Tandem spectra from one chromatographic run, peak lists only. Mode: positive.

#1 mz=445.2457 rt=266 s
313.270 : 100 | 347.281 : 97 | 357.252 : 83 |
385.275 : 181 | 387.238 : 79 | 399.298 : 112 |
401.288 : 87 | 409.390 : 228 | 410.266 : 122 |
426.289 : 112 | 427.338 : 999 | 428.246 : 576 |
429.129 : 383 | 436.659 : 192

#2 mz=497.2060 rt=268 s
197.062 : 133 | 301.104 : 28 | 370.218 : 24 |
371.291 : 22 | 401.247 : 434 | 409.104 : 26 |
419.222 : 999 | 419.850 : 25 | 439.128 : 60 |
440.151 : 244 | 441.143 : 115 | 447.187 : 222 |
465.187 : 522 | 479.227 : 292

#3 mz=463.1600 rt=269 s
275.008 : 117 | 351.040 : 178 | 407.102 : 999 |
463.164 : 322

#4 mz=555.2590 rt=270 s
253.118 : 90 | 311.240 : 83 | 367.280 : 99 |
425.355 : 239 | 465.222 : 161 | 466.332 : 151 |
467.401 : 81 | 481.270 : 95 | 495.378 : 155 |
496.338 : 145 | 497.287 : 999 | 537.400 : 317 |
538.377 : 106 | 547.004 : 189

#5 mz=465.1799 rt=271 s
331.156 : 53 | 377.158 : 29 | 387.228 : 690 |
409.152 : 258 | 433.193 : 999 | 433.907 : 25

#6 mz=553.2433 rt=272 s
309.167 : 42 | 323.182 : 31 | 325.209 : 24 |
353.229 : 25 | 363.329 : 29 | 423.297 : 26 |
437.359 : 25 | 453.220 : 38 | 465.205 : 141 |
466.158 : 80 | 493.256 : 61 | 495.188 : 999 |
534.485 : 45 | 535.411 : 132

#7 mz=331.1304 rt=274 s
83.100 : 87 | 101.003 : 50 | 174.986 : 597 |
181.011 : 80 | 227.043 : 86 | 231.053 : 335 |
253.060 : 30 | 271.219 : 31 | 275.046 : 999 |
285.288 : 27 | 301.168 : 21 | 312.199 : 21 |
313.157 : 171 | 314.246 : 53

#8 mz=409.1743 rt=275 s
209.126 : 79 | 223.063 : 81 | 245.125 : 81 |
295.100 : 95 | 309.149 : 93 | 321.218 : 85 |
331.121 : 215 | 349.184 : 211 | 351.211 : 172 |
363.091 : 141 | 373.238 : 146 | 377.159 : 290 |
390.243 : 156 | 391.250 : 999

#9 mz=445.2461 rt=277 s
237.297 : 167 | 240.101 : 126 | 283.227 : 159 |
357.254 : 385 | 371.280 : 200 | 385.286 : 203 |
387.337 : 250 | 399.445 : 285 | 409.160 : 290 |
410.409 : 212 | 427.246 : 999 | 428.232 : 795 |
429.170 : 579 | 436.926 : 206

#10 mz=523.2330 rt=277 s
295.121 : 71 | 319.298 : 91 | 335.301 : 77 |
339.225 : 66 | 365.217 : 83 | 393.272 : 124 |
409.290 : 100 | 463.285 : 215 | 465.235 : 999 |
477.452 : 68 | 487.460 : 82 | 504.537 : 110 |
505.479 : 195 | 506.393 : 99

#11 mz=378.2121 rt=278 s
97.087 : 491 | 99.058 : 715 | 111.069 : 223 |
113.073 : 540 | 115.140 : 404 | 123.161 : 219 |
141.187 : 187 | 157.164 : 547 | 159.131 : 170 |
248.172 : 438 | 318.136 : 259 | 343.281 : 386 |
360.298 : 908 | 361.250 : 999

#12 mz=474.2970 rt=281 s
123.144 : 73 | 169.138 : 60 | 227.188 : 55 |
255.158 : 51 | 343.373 : 47 | 387.153 : 325 |
397.184 : 91 | 437.497 : 54 | 438.651 : 102 |
439.267 : 348 | 455.298 : 211 | 456.449 : 285 |
457.260 : 999 | 465.380 : 49

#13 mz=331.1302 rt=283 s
83.099 : 83 | 101.075 : 35 | 174.992 : 631 |
180.995 : 66 | 227.096 : 99 | 231.079 : 330 |
254.827 : 29 | 275.008 : 999 | 285.273 : 27 |
313.295 : 107 | 314.208 : 25

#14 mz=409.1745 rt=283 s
209.257 : 90 | 237.161 : 107 | 251.228 : 85 |
279.241 : 90 | 295.108 : 89 | 309.260 : 143 |
321.353 : 129 | 335.272 : 124 | 349.162 : 210 |
351.204 : 150 | 363.362 : 139 | 373.390 : 98 |
390.328 : 143 | 391.279 : 999

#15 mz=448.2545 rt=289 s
99.032 : 177 | 109.038 : 147 | 115.069 : 192 |
123.040 : 170 | 169.072 : 299 | 318.284 : 318 |
353.230 : 282 | 391.205 : 424 | 392.243 : 199 |
412.685 : 185 | 413.303 : 294 | 429.398 : 258 |
430.454 : 614 | 431.279 : 999

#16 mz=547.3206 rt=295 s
359.282 : 85 | 417.319 : 174 | 449.190 : 79 |
459.301 : 111 | 470.391 : 72 | 487.251 : 193 |
489.281 : 102 | 503.295 : 107 | 511.253 : 116 |
512.295 : 170 | 528.590 : 292 | 529.473 : 999 |
530.376 : 539 | 538.164 : 183

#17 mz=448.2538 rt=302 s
97.092 : 182 | 99.103 : 164 | 115.126 : 122 |
123.067 : 148 | 157.158 : 148 | 169.119 : 284 |
318.185 : 358 | 371.231 : 160 | 403.323 : 138 |
412.487 : 121 | 413.266 : 419 | 429.401 : 287 |
430.518 : 606 | 431.265 : 999

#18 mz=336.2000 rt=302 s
97.064 : 668 | 101.060 : 435 | 109.101 : 413 |
113.059 : 567 | 123.081 : 643 | 123.975 : 404 |
131.070 : 506 | 204.138 : 537 | 218.154 : 422 |
260.041 : 418 | 263.842 : 503 | 318.180 : 455 |
318.212 : 900 | 318.244 : 999

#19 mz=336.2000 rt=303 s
97.119 : 88 | 123.155 : 94 | 181.188 : 70 |
224.262 : 60 | 236.233 : 72 | 250.936 : 75 |
273.247 : 80 | 276.134 : 164 | 278.273 : 167 |
290.289 : 70 | 300.252 : 154 | 301.264 : 239 |
318.304 : 999 | 319.195 : 566

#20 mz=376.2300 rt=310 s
97.080 : 150 | 99.060 : 436 | 109.067 : 72 |
115.130 : 69 | 123.138 : 88 | 157.053 : 579 |
169.089 : 100 | 299.210 : 92 | 316.377 : 63 |
319.192 : 96 | 320.142 : 168 | 341.171 : 456 |
358.433 : 292 | 359.226 : 999

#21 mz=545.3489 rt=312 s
383.117 : 98 | 415.192 : 160 | 457.282 : 117 |
469.334 : 99 | 485.258 : 280 | 486.351 : 111 |
487.328 : 182 | 509.360 : 133 | 510.457 : 296 |
526.793 : 212 | 527.460 : 999 | 528.424 : 596 |
536.235 : 945 | 536.997 : 245

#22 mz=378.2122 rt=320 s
97.103 : 579 | 98.998 : 608 | 111.027 : 337 |
113.059 : 246 | 115.091 : 534 | 123.082 : 223 |
141.065 : 300 | 157.039 : 417 | 248.232 : 536 |
318.263 : 213 | 343.163 : 297 | 359.442 : 279 |
360.270 : 754 | 361.249 : 999

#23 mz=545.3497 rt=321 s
300.233 : 93 | 321.861 : 89 | 343.422 : 103 |
344.407 : 96 | 365.783 : 61 | 415.374 : 64 |
457.374 : 68 | 485.367 : 92 | 487.321 : 70 |
510.361 : 104 | 527.261 : 470 | 528.325 : 308 |
536.216 : 999 | 536.935 : 305

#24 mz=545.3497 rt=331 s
102.084 : 23 | 104.107 : 34 | 123.081 : 26 |
184.073 : 98 | 231.822 : 25 | 272.258 : 692 |
273.262 : 999 | 274.265 : 404 | 324.357 : 21 |
325.300 : 30 | 389.252 : 24 | 545.342 : 42

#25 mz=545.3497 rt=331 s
272.246 : 816 | 273.258 : 999 | 274.240 : 171 |
527.316 : 75 | 528.251 : 43 | 545.351 : 24

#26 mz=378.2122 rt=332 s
97.060 : 355 | 99.044 : 574 | 101.117 : 174 |
111.134 : 245 | 113.130 : 350 | 115.078 : 346 |
123.083 : 253 | 141.122 : 191 | 157.055 : 415 |
248.167 : 241 | 343.196 : 291 | 359.357 : 242 |
360.294 : 684 | 361.264 : 999

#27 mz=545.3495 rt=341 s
111.905 : 51 | 139.104 : 44 | 143.899 : 48 |
184.073 : 250 | 185.077 : 71 | 193.131 : 45 |
272.259 : 764 | 273.262 : 999 | 274.264 : 476 |
338.375 : 56 | 375.225 : 60 | 380.268 : 55 |
524.714 : 59

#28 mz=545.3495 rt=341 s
184.066 : 43 | 272.306 : 980 | 273.291 : 999 |
274.329 : 142 | 355.238 : 23 | 415.216 : 36 |
457.213 : 31 | 485.327 : 24 | 487.344 : 40 |
510.233 : 70 | 526.583 : 59 | 527.482 : 219 |
528.428 : 111

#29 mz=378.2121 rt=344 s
95.063 : 218 | 97.133 : 520 | 99.104 : 589 |
101.132 : 285 | 112.999 : 351 | 115.076 : 539 |
123.001 : 252 | 141.143 : 316 | 157.114 : 485 |
248.152 : 376 | 318.057 : 335 | 343.167 : 217 |
360.315 : 974 | 361.150 : 999

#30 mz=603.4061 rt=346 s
133.035 : 60 | 177.079 : 85 | 221.140 : 47 |
265.081 : 48 | 277.169 : 213 | 279.107 : 54 |
299.131 : 58 | 309.158 : 48 | 321.177 : 239 |
491.270 : 383 | 515.312 : 138 | 545.279 : 999 |
559.389 : 131 | 585.255 : 60

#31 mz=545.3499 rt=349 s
184.095 : 341 | 185.101 : 196 | 186.165 : 135 |
272.288 : 90 | 415.233 : 118 | 441.255 : 96 |
457.281 : 88 | 485.400 : 216 | 487.311 : 262 |
509.244 : 144 | 510.350 : 90 | 526.260 : 511 |
527.373 : 999 | 528.316 : 426

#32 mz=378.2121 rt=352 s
99.024 : 483 | 111.065 : 247 | 113.140 : 297 |
115.126 : 431 | 123.064 : 167 | 141.123 : 235 |
157.088 : 546 | 247.986 : 355 | 262.258 : 176 |
318.198 : 280 | 343.157 : 257 | 359.393 : 345 |
360.277 : 958 | 361.256 : 999

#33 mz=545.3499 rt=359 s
184.183 : 328 | 415.203 : 58 | 446.898 : 80 |
483.317 : 62 | 485.346 : 81 | 491.593 : 59 |
499.558 : 91 | 503.313 : 95 | 509.561 : 73 |
510.468 : 162 | 524.370 : 65 | 526.373 : 999 |
527.357 : 638 | 528.332 : 166

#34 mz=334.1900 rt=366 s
99.096 : 158 | 101.076 : 367 | 109.106 : 187 |
115.101 : 276 | 123.125 : 217 | 131.112 : 166 |
149.178 : 149 | 157.176 : 238 | 167.150 : 138 |
169.101 : 206 | 171.114 : 146 | 187.157 : 170 |
316.239 : 344 | 317.228 : 999

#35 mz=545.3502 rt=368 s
137.085 : 90 | 371.422 : 109 | 412.717 : 105 |
457.508 : 111 | 471.555 : 139 | 474.344 : 93 |
483.443 : 91 | 485.545 : 132 | 487.331 : 125 |
494.339 : 98 | 510.373 : 252 | 526.353 : 497 |
527.442 : 999 | 528.405 : 405

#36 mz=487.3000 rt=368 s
319.109 : 108 | 375.172 : 999 | 431.235 : 250 |
487.298 : 21

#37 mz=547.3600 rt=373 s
101.131 : 813 | 106.977 : 728 | 119.886 : 797 |
122.898 : 761 | 183.074 : 851 | 242.911 : 760 |
242.929 : 819 | 292.003 : 852 | 294.781 : 784 |
371.226 : 918 | 420.979 : 786 | 472.854 : 999 |
477.358 : 982 | 522.666 : 869

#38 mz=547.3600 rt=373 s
251.253 : 80 | 363.338 : 131 | 417.350 : 93 |
451.218 : 229 | 452.363 : 117 | 459.432 : 86 |
486.831 : 113 | 487.519 : 136 | 489.381 : 101 |
501.407 : 82 | 528.536 : 115 | 529.419 : 999 |
530.460 : 683 | 547.363 : 409

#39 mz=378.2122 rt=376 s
97.123 : 422 | 99.011 : 588 | 101.073 : 338 |
113.132 : 298 | 115.028 : 613 | 123.040 : 256 |
141.125 : 471 | 157.102 : 603 | 159.143 : 253 |
248.075 : 376 | 318.247 : 243 | 359.380 : 403 |
360.236 : 999 | 361.152 : 885

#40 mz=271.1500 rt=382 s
89.075 : 342 | 121.035 : 85 | 133.050 : 308 |
147.058 : 21 | 165.065 : 999 | 177.113 : 320 |
183.057 : 155 | 209.094 : 487 | 211.188 : 26 |
225.174 : 42 | 227.157 : 89 | 235.130 : 23 |
253.199 : 163

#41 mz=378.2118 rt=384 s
97.086 : 296 | 99.024 : 332 | 101.127 : 164 |
111.118 : 144 | 115.057 : 405 | 141.132 : 156 |
142.163 : 127 | 157.109 : 296 | 248.177 : 160 |
317.931 : 240 | 343.250 : 183 | 359.358 : 211 |
360.311 : 999 | 361.198 : 619

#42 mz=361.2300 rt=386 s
149.186 : 131 | 185.123 : 110 | 230.273 : 319 |
259.217 : 938 | 287.241 : 216 | 299.234 : 126 |
301.265 : 169 | 303.202 : 108 | 315.271 : 157 |
319.286 : 182 | 325.199 : 116 | 333.384 : 138 |
343.371 : 999 | 344.306 : 495

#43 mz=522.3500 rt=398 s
104.107 : 33 | 184.073 : 999 | 185.077 : 376 |
186.078 : 278 | 504.336 : 33

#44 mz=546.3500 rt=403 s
104.107 : 405 | 105.110 : 98 | 184.073 : 999 |
185.077 : 258 | 186.078 : 90 | 527.333 : 172 |
528.335 : 61 | 546.345 : 150

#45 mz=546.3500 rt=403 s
184.091 : 238 | 185.086 : 62 | 527.375 : 999 |
528.344 : 199 | 529.401 : 35

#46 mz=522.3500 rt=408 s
184.118 : 259 | 185.096 : 77 | 503.424 : 999 |
504.330 : 312

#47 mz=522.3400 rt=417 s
184.058 : 293 | 185.073 : 114 | 186.072 : 64 |
502.439 : 38 | 503.430 : 445 | 504.383 : 999 |
505.086 : 26

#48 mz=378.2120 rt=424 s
97.093 : 381 | 99.084 : 375 | 113.141 : 171 |
115.083 : 293 | 137.104 : 129 | 141.080 : 154 |
157.121 : 323 | 248.249 : 249 | 318.359 : 168 |
342.415 : 105 | 343.180 : 337 | 359.352 : 418 |
360.321 : 999 | 361.250 : 512

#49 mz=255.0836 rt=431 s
123.134 : 40 | 125.116 : 29 | 153.095 : 30 |
167.110 : 125 | 177.223 : 55 | 181.144 : 77 |
195.133 : 392 | 197.096 : 78 | 199.160 : 58 |
209.146 : 198 | 213.115 : 53 | 219.183 : 181 |
227.118 : 40 | 237.140 : 999

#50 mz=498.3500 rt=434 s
104.107 : 74 | 105.110 : 26 | 184.073 : 999 |
185.077 : 351 | 186.078 : 203 | 480.335 : 24 |
498.346 : 29

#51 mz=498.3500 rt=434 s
184.113 : 860 | 185.085 : 285 | 186.071 : 65 |
479.394 : 999 | 480.386 : 297

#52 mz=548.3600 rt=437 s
184.067 : 285 | 185.063 : 80 | 529.376 : 999 |
530.340 : 388

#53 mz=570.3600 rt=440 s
184.060 : 210 | 371.203 : 42 | 509.307 : 27 |
510.268 : 171 | 511.288 : 57 | 535.389 : 22 |
552.395 : 999 | 553.410 : 436

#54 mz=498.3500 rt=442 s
104.107 : 119 | 105.110 : 35 | 184.073 : 999 |
185.077 : 404 | 186.078 : 305 | 199.134 : 28 |
480.337 : 30 | 498.354 : 67

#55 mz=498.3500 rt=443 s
104.067 : 33 | 105.069 : 22 | 184.052 : 999 |
185.049 : 385 | 186.054 : 187 | 478.560 : 59 |
479.371 : 846 | 480.357 : 841 | 481.330 : 63

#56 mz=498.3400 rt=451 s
104.107 : 390 | 105.110 : 125 | 184.073 : 999 |
185.077 : 348 | 186.078 : 184 | 479.331 : 37 |
480.335 : 58 | 498.345 : 98

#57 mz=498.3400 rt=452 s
104.112 : 60 | 105.098 : 22 | 184.066 : 270 |
185.078 : 85 | 479.353 : 999 | 480.296 : 210

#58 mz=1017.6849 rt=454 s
104.107 : 157 | 125.000 : 22 | 184.073 : 999 |
478.330 : 50 | 496.340 : 268 | 522.356 : 64

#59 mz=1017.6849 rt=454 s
478.390 : 190 | 496.401 : 977 | 504.410 : 121 |
510.412 : 80 | 522.380 : 999 | 522.995 : 24 |
536.424 : 67 | 625.495 : 421 | 679.475 : 66 |
958.725 : 21

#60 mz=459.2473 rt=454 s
146.930 : 618 | 313.279 : 767 | 335.309 : 72 |
403.362 : 18 | 415.265 : 230 | 440.736 : 38 |
441.416 : 87 | 442.465 : 24 | 459.245 : 999

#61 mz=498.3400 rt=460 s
104.107 : 374 | 105.110 : 120 | 125.000 : 21 |
184.073 : 999 | 185.077 : 348 | 186.078 : 216 |
314.278 : 24 | 315.280 : 25 | 479.333 : 21 |
480.334 : 66 | 498.345 : 137

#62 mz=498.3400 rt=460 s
104.104 : 98 | 105.142 : 38 | 184.054 : 333 |
185.065 : 145 | 186.031 : 55 | 479.332 : 999 |
480.335 : 719

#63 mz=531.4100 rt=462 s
104.107 : 423 | 105.110 : 115 | 184.074 : 999 |
185.077 : 306 | 186.078 : 145 | 512.393 : 144 |
513.395 : 116 | 531.404 : 344

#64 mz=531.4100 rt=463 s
184.113 : 233 | 185.091 : 69 | 512.481 : 999 |
513.445 : 231

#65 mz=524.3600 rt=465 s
184.123 : 263 | 185.084 : 78 | 505.392 : 999 |
506.382 : 348

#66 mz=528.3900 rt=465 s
104.107 : 416 | 184.073 : 999 | 258.110 : 22 |
345.328 : 20 | 510.383 : 114 | 528.393 : 383

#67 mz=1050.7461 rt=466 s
104.107 : 603 | 125.000 : 22 | 184.073 : 999 |
185.077 : 27 | 258.110 : 33 | 504.345 : 97 |
511.389 : 105 | 522.356 : 564 | 523.358 : 82 |
529.399 : 588 | 530.402 : 77

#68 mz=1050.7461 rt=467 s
504.350 : 160 | 511.422 : 165 | 522.380 : 999 |
523.377 : 26 | 528.544 : 66 | 529.395 : 989 |
536.378 : 62 | 543.427 : 74 | 625.441 : 326 |
631.648 : 24 | 632.508 : 322

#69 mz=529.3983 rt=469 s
184.071 : 437 | 185.073 : 62 | 511.464 : 813 |
512.421 : 999

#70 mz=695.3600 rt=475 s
253.067 : 155 | 379.150 : 145 | 465.328 : 272 |
537.457 : 156 | 581.637 : 214 | 597.530 : 288 |
635.595 : 286 | 637.411 : 373 | 649.485 : 232 |
658.772 : 172 | 662.648 : 150 | 677.589 : 469 |
678.634 : 243 | 686.570 : 999

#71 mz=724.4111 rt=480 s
574.445 : 397 | 594.439 : 278 | 638.529 : 263 |
649.768 : 251 | 663.523 : 367 | 664.493 : 300 |
665.482 : 368 | 675.081 : 377 | 689.545 : 396 |
691.461 : 270 | 692.545 : 565 | 705.622 : 555 |
706.562 : 938 | 707.574 : 999

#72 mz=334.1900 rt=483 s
99.123 : 178 | 101.056 : 225 | 111.068 : 193 |
113.095 : 196 | 115.113 : 145 | 157.206 : 164 |
167.214 : 141 | 169.149 : 213 | 171.167 : 250 |
215.145 : 187 | 257.086 : 140 | 299.227 : 247 |
316.238 : 503 | 317.191 : 999

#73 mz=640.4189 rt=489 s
283.233 : 86 | 284.127 : 36 | 312.344 : 34 |
360.385 : 38 | 495.347 : 33 | 510.428 : 35 |
580.223 : 53 | 582.399 : 92 | 583.395 : 43 |
584.302 : 182 | 605.448 : 58 | 608.464 : 999 |
622.420 : 277 | 623.457 : 155

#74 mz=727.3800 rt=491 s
369.182 : 80 | 557.208 : 27 | 613.268 : 334 |
669.331 : 999 | 727.385 : 402

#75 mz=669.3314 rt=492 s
181.026 : 208 | 189.031 : 32 | 227.047 : 35 |
245.094 : 84 | 283.110 : 124 | 313.120 : 321 |
339.173 : 30 | 353.188 : 28 | 369.183 : 999 |
383.198 : 33 | 501.144 : 43 | 557.207 : 532 |
613.270 : 823 | 669.332 : 329

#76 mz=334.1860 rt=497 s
99.130 : 196 | 101.097 : 411 | 109.148 : 179 |
111.147 : 122 | 112.954 : 207 | 115.097 : 287 |
148.986 : 182 | 157.113 : 181 | 167.013 : 147 |
169.174 : 211 | 171.084 : 315 | 215.103 : 138 |
299.146 : 340 | 317.278 : 999

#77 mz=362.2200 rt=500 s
97.071 : 114 | 101.072 : 66 | 113.058 : 148 |
115.138 : 61 | 123.125 : 71 | 139.132 : 71 |
157.170 : 117 | 260.264 : 79 | 302.201 : 68 |
303.266 : 339 | 327.282 : 165 | 343.375 : 72 |
344.306 : 336 | 345.212 : 999

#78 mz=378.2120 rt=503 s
95.085 : 27 | 97.064 : 47 | 99.044 : 75 |
101.059 : 23 | 113.060 : 21 | 115.075 : 28 |
123.081 : 29 | 141.092 : 26 | 144.063 : 22 |
318.209 : 34 | 319.194 : 999 | 320.200 : 31 |
337.204 : 64

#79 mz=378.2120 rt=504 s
99.088 : 98 | 113.139 : 44 | 115.062 : 73 |
123.037 : 63 | 141.097 : 47 | 150.988 : 58 |
157.051 : 64 | 195.064 : 58 | 319.205 : 999 |
320.179 : 65 | 343.223 : 87 | 359.390 : 62 |
360.291 : 135 | 361.165 : 181

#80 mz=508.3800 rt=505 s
104.131 : 999 | 184.081 : 174 | 199.067 : 27 |
335.234 : 29 | 378.260 : 35 | 431.310 : 88 |
446.286 : 29 | 447.243 : 41 | 448.465 : 45 |
449.408 : 131 | 450.372 : 32 | 489.470 : 140 |
490.426 : 348 | 491.317 : 94

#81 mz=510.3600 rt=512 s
139.090 : 34 | 184.058 : 142 | 198.065 : 999 |
311.342 : 38 | 446.655 : 31 | 450.485 : 30 |
452.434 : 37 | 465.383 : 59 | 474.464 : 44 |
475.395 : 43 | 478.395 : 45 | 492.351 : 735 |
493.411 : 549 | 510.354 : 96

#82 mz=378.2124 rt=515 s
97.131 : 580 | 99.028 : 589 | 113.002 : 312 |
115.150 : 490 | 123.151 : 371 | 157.079 : 548 |
195.156 : 278 | 248.078 : 319 | 318.215 : 364 |
342.418 : 260 | 343.159 : 402 | 359.432 : 387 |
360.357 : 999 | 361.332 : 940

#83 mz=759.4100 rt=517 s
164.921 : 41 | 184.073 : 172 | 241.062 : 56 |
245.094 : 76 | 281.050 : 69 | 283.264 : 116 |
284.267 : 102 | 299.062 : 47 | 371.201 : 48 |
401.209 : 999 | 416.041 : 39 | 661.432 : 54 |
701.358 : 511 | 759.399 : 94

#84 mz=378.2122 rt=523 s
97.090 : 240 | 99.020 : 448 | 111.134 : 264 |
115.081 : 283 | 123.107 : 220 | 141.031 : 213 |
157.004 : 435 | 195.139 : 235 | 315.242 : 154 |
318.169 : 178 | 343.295 : 214 | 359.269 : 186 |
360.340 : 999 | 361.182 : 777

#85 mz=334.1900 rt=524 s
97.106 : 249 | 99.040 : 187 | 101.138 : 365 |
109.107 : 208 | 113.139 : 220 | 115.093 : 115 |
149.187 : 249 | 157.085 : 180 | 167.157 : 152 |
169.090 : 161 | 171.171 : 170 | 215.111 : 237 |
299.219 : 260 | 316.995 : 999

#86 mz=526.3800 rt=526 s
104.107 : 49 | 184.073 : 999 | 185.077 : 365 |
186.078 : 291 | 199.133 : 106 | 283.263 : 136 |
508.367 : 33 | 526.385 : 105

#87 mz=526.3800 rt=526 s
184.022 : 999 | 185.029 : 399 | 186.050 : 216 |
199.149 : 23 | 283.227 : 65 | 506.443 : 43 |
507.404 : 550 | 508.397 : 914 | 509.416 : 65

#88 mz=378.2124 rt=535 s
95.100 : 178 | 99.034 : 718 | 113.051 : 294 |
115.130 : 361 | 123.066 : 437 | 141.183 : 255 |
157.109 : 449 | 195.141 : 295 | 248.196 : 225 |
265.202 : 217 | 318.186 : 326 | 343.303 : 380 |
360.350 : 999 | 361.198 : 881

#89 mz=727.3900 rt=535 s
295.108 : 276 | 353.301 : 282 | 367.291 : 369 |
453.291 : 328 | 597.385 : 846 | 639.461 : 335 |
653.534 : 359 | 667.459 : 823 | 668.579 : 337 |
669.549 : 999 | 691.545 : 285 | 709.100 : 859 |
709.835 : 563 | 710.561 : 410

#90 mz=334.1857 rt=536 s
97.089 : 345 | 99.102 : 210 | 101.128 : 236 |
109.081 : 132 | 113.061 : 232 | 115.151 : 251 |
149.120 : 163 | 157.096 : 262 | 169.078 : 258 |
171.090 : 267 | 257.057 : 144 | 299.222 : 237 |
316.275 : 423 | 317.249 : 999

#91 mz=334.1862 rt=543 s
101.124 : 293 | 109.129 : 141 | 113.100 : 262 |
115.143 : 253 | 141.078 : 175 | 157.162 : 207 |
167.045 : 158 | 169.100 : 308 | 171.111 : 272 |
215.136 : 242 | 274.116 : 182 | 299.260 : 205 |
316.329 : 484 | 317.261 : 999

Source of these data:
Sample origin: Homo sapiens
Mass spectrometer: LTQ Velos ETD
Preparation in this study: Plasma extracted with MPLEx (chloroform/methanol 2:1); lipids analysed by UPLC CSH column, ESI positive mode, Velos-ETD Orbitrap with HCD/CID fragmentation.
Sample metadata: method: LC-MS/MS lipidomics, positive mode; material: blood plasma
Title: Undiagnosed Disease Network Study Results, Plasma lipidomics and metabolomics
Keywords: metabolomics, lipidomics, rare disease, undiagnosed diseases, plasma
